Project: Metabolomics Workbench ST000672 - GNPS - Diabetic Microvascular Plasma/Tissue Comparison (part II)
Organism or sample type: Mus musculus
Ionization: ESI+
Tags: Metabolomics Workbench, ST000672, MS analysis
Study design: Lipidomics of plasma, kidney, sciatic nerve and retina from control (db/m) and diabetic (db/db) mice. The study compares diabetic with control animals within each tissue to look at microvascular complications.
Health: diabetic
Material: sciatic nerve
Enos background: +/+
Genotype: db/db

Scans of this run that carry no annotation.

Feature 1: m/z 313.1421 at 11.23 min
mass/charge;RelativeIntensity
149.022;100
91.056;66
313.142;55
205.083;42
88.113;15
296.191;9
65.043;7
193.124;7
269.028;6
105.029;5
295.175;2

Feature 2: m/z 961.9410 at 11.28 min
mass/charge;RelativeIntensity
662.614;100
688.630;61
604.537;58
661.611;55
664.631;50
576.506;49
603.534;38
575.503;35
687.628;27
663.628;24
660.599;23
690.646;20
578.520;12
659.597;11
944.866;10
577.516;8
689.644;8
606.548;5
958.815;4
632.564;4
605.547;3
634.583;3

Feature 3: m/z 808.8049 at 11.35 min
mass/charge;RelativeIntensity
535.544;100
808.812;52
790.654;13
628.597;7
749.506;5
184.073;4
710.613;4
264.268;4
257.248;3
563.568;3
417.335;2

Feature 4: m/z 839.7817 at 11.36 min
mass/charge;RelativeIntensity
766.742;100
762.498;35
780.615;24
656.617;24
780.574;19
837.137;17
656.566;17
752.548;13
449.359;13

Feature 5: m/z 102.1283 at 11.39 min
mass/charge;RelativeIntensity
102.130;100
60.048;45
60.085;39
58.068;14
74.099;10
72.084;2
57.075;2
59.902;1
53.004;1

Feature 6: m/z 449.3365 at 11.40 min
mass/charge;RelativeIntensity
449.335;100
59.063;59
102.130;9
366.225;7
362.198;6
88.115;4
366.165;2
369.290;2

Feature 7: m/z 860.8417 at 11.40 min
mass/charge;RelativeIntensity
563.572;100
587.578;45
561.556;44
675.624;33
589.587;27
563.495;22
575.500;20
184.074;19
561.488;13
533.527;12
601.514;12
587.502;8
559.541;7
603.534;7
573.499;7
575.580;7
589.526;7
843.808;5
185.075;4
589.623;4
561.459;4
843.761;4

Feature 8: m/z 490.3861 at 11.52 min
mass/charge;RelativeIntensity
490.386;100
100.112;67
407.206;16
455.340;15
473.341;13
83.089;11
473.263;6
88.110;4
149.020;3
55.060;3
88.116;3
102.124;2

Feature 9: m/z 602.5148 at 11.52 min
mass/charge;RelativeIntensity
602.516;100
88.114;26
525.221;10
507.160;7
212.115;4
59.064;1
212.128;1
542.201;1
427.296;1

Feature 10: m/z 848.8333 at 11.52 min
mass/charge;RelativeIntensity
575.502;100
551.503;34
549.487;31
577.516;28
603.532;6
577.589;4
831.740;3
761.584;3

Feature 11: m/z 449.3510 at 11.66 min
mass/charge;RelativeIntensity
59.063;100
102.130;8
88.110;5
389.061;2
389.200;2

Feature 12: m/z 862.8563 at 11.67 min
mass/charge;RelativeIntensity
862.853;100
591.608;63
563.576;33
563.506;26
589.516;23
589.590;22
575.503;13
577.516;13
533.530;11
761.592;10
565.516;9
547.547;8
577.591;6
519.515;6
603.529;6
591.538;5
561.561;4
853.852;3
689.646;3
605.624;3
575.574;3
845.771;2

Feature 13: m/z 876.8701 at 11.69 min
mass/charge;RelativeIntensity
577.518;100
603.533;68
575.504;13
579.530;12
576.503;6
602.521;5
859.772;5
578.521;4
605.546;4

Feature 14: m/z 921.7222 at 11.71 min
mass/charge;RelativeIntensity
921.726;100
622.622;13
648.636;12
621.614;7
647.633;6
904.868;6
620.610;6
594.590;3
836.657;3
592.568;2
619.607;2
593.585;1
649.622;1
606.553;1
591.562;1
577.512;1
836.604;1
605.551;1
836.683;1
904.811;1
661.627;1
88.115;1

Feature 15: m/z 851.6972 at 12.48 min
mass/charge;RelativeIntensity
851.705;100
578.521;58
577.517;27
552.507;20
551.503;11
550.490;1
791.464;1
576.507;1
549.489;1

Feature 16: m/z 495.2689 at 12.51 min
mass/charge;RelativeIntensity
413.266;100
495.271;20
102.129;5
301.142;4
103.131;3

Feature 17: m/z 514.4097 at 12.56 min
mass/charge;RelativeIntensity
514.409;100
88.113;66
413.267;62
496.259;8
497.342;7
497.396;7
102.126;6
497.449;5
328.213;5
512.505;4
496.339;4
273.135;3
415.268;3
116.142;3
84.091;3
497.315;3
454.223;3
429.239;3
371.158;2
301.137;2
89.062;2
432.246;2

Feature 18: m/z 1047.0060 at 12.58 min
mass/charge;RelativeIntensity
1047.000;100
773.732;30
747.718;23
577.515;22
745.704;2
549.487;2
775.747;2
801.766;1
605.546;1

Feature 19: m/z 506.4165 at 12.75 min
mass/charge;RelativeIntensity
116.144;100
506.419;76
88.114;36
102.129;9
423.251;2

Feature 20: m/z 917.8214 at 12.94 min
mass/charge;RelativeIntensity
917.823;100
835.664;15
832.658;4
59.063;4
776.590;3
816.650;3
859.697;3
830.661;2
832.577;2
618.556;2
830.572;2
854.571;2
689.640;2
822.467;1
652.599;1
858.600;1
88.113;1
854.475;1
617.542;1
882.562;1
604.543;1
851.726;1

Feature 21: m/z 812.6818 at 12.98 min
mass/charge;RelativeIntensity
794.683;100
627.533;70
184.073;44
632.631;42
207.998;27
753.533;19
264.270;19
650.641;17
605.551;15
614.619;10
725.504;9
752.515;8
629.540;6
185.077;5
341.302;4
607.571;4
752.475;3
810.055;3
810.012;2

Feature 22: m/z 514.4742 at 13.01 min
mass/charge;RelativeIntensity
88.114;100
413.267;95
497.466;12
497.359;12
102.129;9
327.193;7
479.310;7
329.206;6
497.298;5
479.262;4
440.237;4
328.206;4
116.147;4
454.196;3
429.250;3
219.179;3
339.268;3
336.893;3
323.250;3
133.089;3
289.960;3
252.195;2

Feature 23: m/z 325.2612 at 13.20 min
mass/charge;RelativeIntensity
88.114;100
325.260;90
238.159;18
242.187;16
264.990;11
223.110;9
266.189;9
242.151;7
224.176;6
196.145;5
84.082;4
221.007;4
283.171;4
181.063;4
102.129;4
208.168;3
266.148;3
265.038;3
256.961;3
239.143;3
204.941;3
139.014;3

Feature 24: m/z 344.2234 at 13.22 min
mass/charge;RelativeIntensity
327.078;100
327.009;43
98.985;24
251.001;17
174.993;16
344.226;16
327.202;15
88.114;6
215.029;6
233.039;4
152.063;4
251.052;4
133.086;3
228.098;3
153.069;3
102.129;2

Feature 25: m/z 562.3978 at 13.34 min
mass/charge;RelativeIntensity
562.400;100
88.113;24
504.199;7
475.255;4
502.100;4
502.343;4
545.361;3
544.198;3
502.217;2
414.280;2
527.910;1
475.309;1
435.167;1
359.184;1
233.983;1
227.085;1
502.192;1
499.217;1
479.297;1
102.126;1
100.123;1
59.069;1

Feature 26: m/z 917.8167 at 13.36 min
mass/charge;RelativeIntensity
917.829;100
835.663;18
832.663;5
830.575;4
832.605;4
776.587;4
830.664;4
59.063;4
822.478;3
652.597;3
857.562;3
618.549;2
854.554;2
88.113;1
689.636;1
882.568;1
858.611;1
816.654;1
857.618;1
859.669;1
854.596;1
881.597;1

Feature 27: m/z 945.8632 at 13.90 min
mass/charge;RelativeIntensity
945.860;100
844.682;16
858.696;8
88.114;6
879.737;3
885.577;2
184.075;2
59.065;2
887.732;1
825.571;1
877.727;1
885.682;1
661.603;1

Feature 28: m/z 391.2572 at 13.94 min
mass/charge;RelativeIntensity
149.024;100
167.034;13
279.159;8
71.088;3
113.133;2
261.149;2
121.029;2

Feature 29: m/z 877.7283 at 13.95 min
mass/charge;RelativeIntensity
877.728;100
578.520;53
604.538;35
577.519;30
603.534;16
576.505;6
575.504;4
580.533;4
579.530;3
860.777;2
606.558;1
597.483;1

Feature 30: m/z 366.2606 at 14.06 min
mass/charge;RelativeIntensity
279.093;100
88.113;49
366.260;17
201.046;12

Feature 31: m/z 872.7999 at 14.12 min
mass/charge;RelativeIntensity
575.502;100
184.073;93
599.502;54
573.486;43
601.519;36
855.742;28
687.627;24
577.519;11
869.933;7

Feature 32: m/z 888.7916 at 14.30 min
mass/charge;RelativeIntensity
888.780;100
589.518;17
591.534;9
703.659;9
601.518;8
603.532;7
801.534;4
871.773;3
828.510;3
184.073;3
689.641;2
575.506;2
615.528;2
825.535;1
587.505;1
590.530;1
602.511;1
577.524;1
830.676;1
617.554;1

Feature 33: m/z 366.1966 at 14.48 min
mass/charge;RelativeIntensity
279.094;100
88.114;52
366.200;35
201.047;11
223.108;3

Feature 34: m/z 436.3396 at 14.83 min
mass/charge;RelativeIntensity
436.342;100
391.285;39
149.023;37
88.114;18
419.315;15
102.131;7
279.162;6
167.034;6
401.214;6
263.056;5
271.981;5
419.261;3
375.985;2
358.958;2
348.028;2
419.226;2
213.934;2
376.007;2
376.021;2
89.115;2
71.087;1
353.219;1

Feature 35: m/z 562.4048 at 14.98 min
mass/charge;RelativeIntensity
562.401;100
88.114;15
414.274;2
102.130;1

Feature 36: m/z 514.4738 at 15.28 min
mass/charge;RelativeIntensity
514.480;100
88.113;95
413.267;78
329.209;7
102.130;7
497.388;5
116.143;4
328.203;3
454.228;3

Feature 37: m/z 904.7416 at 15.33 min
mass/charge;RelativeIntensity
904.745;100
605.546;55
603.533;31
604.536;17
607.559;4
631.565;3
887.795;3
577.517;2
602.525;2
606.547;2

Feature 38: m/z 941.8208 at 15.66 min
mass/charge;RelativeIntensity
941.825;100
856.740;9
59.063;4
881.586;4
881.727;2
881.766;1
854.597;1
883.780;1
783.582;1

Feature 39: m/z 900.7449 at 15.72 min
mass/charge;RelativeIntensity
601.518;100
603.533;53
883.772;15
184.073;6
599.504;5
602.522;4
600.505;3
865.767;2
715.660;2

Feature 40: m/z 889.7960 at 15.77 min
mass/charge;RelativeIntensity
889.793;100
590.522;6
704.653;5
788.606;4
589.522;4
788.632;3
59.063;3
592.527;3
604.531;2
802.531;2
853.565;2
872.777;2
602.512;2
601.515;1
184.073;1
603.529;1
616.530;1
829.497;1
802.551;1
802.639;1
690.652;1
853.544;1

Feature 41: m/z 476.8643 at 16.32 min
mass/charge;RelativeIntensity
356.967;100
416.982;25
59.064;19
86.096;15
88.114;4

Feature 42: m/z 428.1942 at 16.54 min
mass/charge;RelativeIntensity
428.200;100
102.129;86
88.114;54
271.154;16
367.959;14
323.946;10
299.145;10
368.130;8
411.169;8
411.248;8
345.980;7
368.333;6
349.908;6
271.169;6
307.922;5
277.219;5
263.956;5
263.990;5
340.056;5
338.855;5
367.986;4
307.952;4

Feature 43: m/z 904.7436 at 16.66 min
mass/charge;RelativeIntensity
904.746;100
605.548;68
603.533;39
604.537;19
607.561;4
887.801;4
631.566;4
577.515;3
602.523;3
606.551;2

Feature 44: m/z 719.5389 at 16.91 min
mass/charge;RelativeIntensity
719.538;100
604.538;85
578.521;32
621.491;7
329.162;7
184.073;5
413.261;4
463.224;4

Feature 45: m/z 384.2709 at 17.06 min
mass/charge;RelativeIntensity
384.276;100
88.113;38
255.123;29
367.270;18
102.130;17
297.228;17
227.128;11
324.001;9
288.931;9
323.986;8
367.228;8
367.348;8
193.085;7
323.918;6
263.945;5
121.064;4
366.331;4
323.951;4
311.194;3
310.309;3
73.031;3
163.108;3

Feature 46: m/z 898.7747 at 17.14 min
mass/charge;RelativeIntensity
898.768;100
601.518;22
599.503;15
881.756;7
603.534;2
184.074;1
713.637;1
863.743;1

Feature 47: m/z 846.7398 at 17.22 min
mass/charge;RelativeIntensity
661.610;100
575.503;54
573.487;47
549.489;40
184.073;18
547.471;18
601.520;11
829.719;9
788.619;8
185.076;4
551.500;4
577.515;2

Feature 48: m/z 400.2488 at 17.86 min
mass/charge;RelativeIntensity
88.114;100
400.249;60
383.280;18
271.153;13
74.098;3

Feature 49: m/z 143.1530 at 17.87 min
mass/charge;RelativeIntensity
143.155;100
101.110;13
59.063;12
84.083;8
102.092;2
60.085;1
60.048;1
125.106;1

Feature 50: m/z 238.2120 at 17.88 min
mass/charge;RelativeIntensity
88.114;100
238.213;29
196.144;7
89.117;6
136.922;6
196.111;5
112.053;4
165.088;4
179.080;4
154.089;4
221.157;4
84.083;3
221.144;3
180.064;2

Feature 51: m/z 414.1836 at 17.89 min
mass/charge;RelativeIntensity
88.113;100
102.130;20
378.912;4

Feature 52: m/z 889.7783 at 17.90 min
mass/charge;RelativeIntensity
829.492;100
59.062;66
704.661;66
802.542;51
601.529;36
704.568;32
590.516;29
849.541;26
604.536;22
747.712;16
605.538;12
107.969;9

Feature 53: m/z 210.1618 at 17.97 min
mass/charge;RelativeIntensity
210.161;100
126.066;34
168.117;32
193.145;22
151.085;22
182.159;5
59.051;4
168.081;2

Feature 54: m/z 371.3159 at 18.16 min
mass/charge;RelativeIntensity
59.063;100
88.115;40
354.198;29
271.938;25
259.191;18
111.042;16
102.126;15
311.050;15
129.058;14
284.170;11
84.083;10
252.915;10
250.930;10
60.090;8
311.120;8
308.945;8
100.110;4
310.979;4
232.918;3
183.114;3
147.062;3
123.081;2

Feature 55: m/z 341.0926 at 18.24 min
mass/charge;RelativeIntensity
341.094;100
152.063;7
296.962;6
229.040;6
214.955;6
88.112;5
258.961;5
98.977;5
236.936;5
158.901;4
176.934;4
194.924;4
168.053;4
322.961;4
174.974;3
324.186;3
220.942;3
228.102;3
281.049;3
256.960;3
215.021;3
265.065;3

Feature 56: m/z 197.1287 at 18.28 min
mass/charge;RelativeIntensity
197.126;100
155.085;45
113.034;44
155.978;35
155.116;27
152.930;16
114.950;14
137.904;13
154.978;9
138.088;7
113.950;7
111.978;7
88.110;6
137.106;6
179.116;5
154.909;5
72.939;4
114.943;4
110.026;4
68.050;2
115.090;1
113.070;1

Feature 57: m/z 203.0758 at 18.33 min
mass/charge;RelativeIntensity
143.055;100
82.999;93
101.010;75
143.020;24
161.069;10
101.949;10
161.099;9
143.034;6
101.969;5
168.107;4
102.967;4
102.092;4
111.003;3
100.977;3
128.950;3
120.944;3
117.981;3
185.096;3
161.971;3
185.133;2
98.977;2
59.064;2

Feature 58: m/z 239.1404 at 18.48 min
mass/charge;RelativeIntensity
239.142;100
163.075;16
197.092;13
105.035;8
127.051;8
155.045;8
170.084;6
197.140;6
180.980;5
152.071;4
197.106;4
110.026;3
169.095;3
77.041;3
84.083;3
89.117;3
154.088;3
88.114;2
221.161;2
59.052;2
98.977;2
128.033;2

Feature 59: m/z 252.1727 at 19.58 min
mass/charge;RelativeIntensity
235.169;100
168.112;52
210.160;43
102.129;40
126.066;31
151.087;17
210.123;16
169.097;16
88.113;14
179.106;13
109.040;12
235.115;10
149.024;8
150.026;7
101.061;6
127.052;6
150.103;4
136.062;4
131.071;4
151.048;4
57.077;3
168.073;3
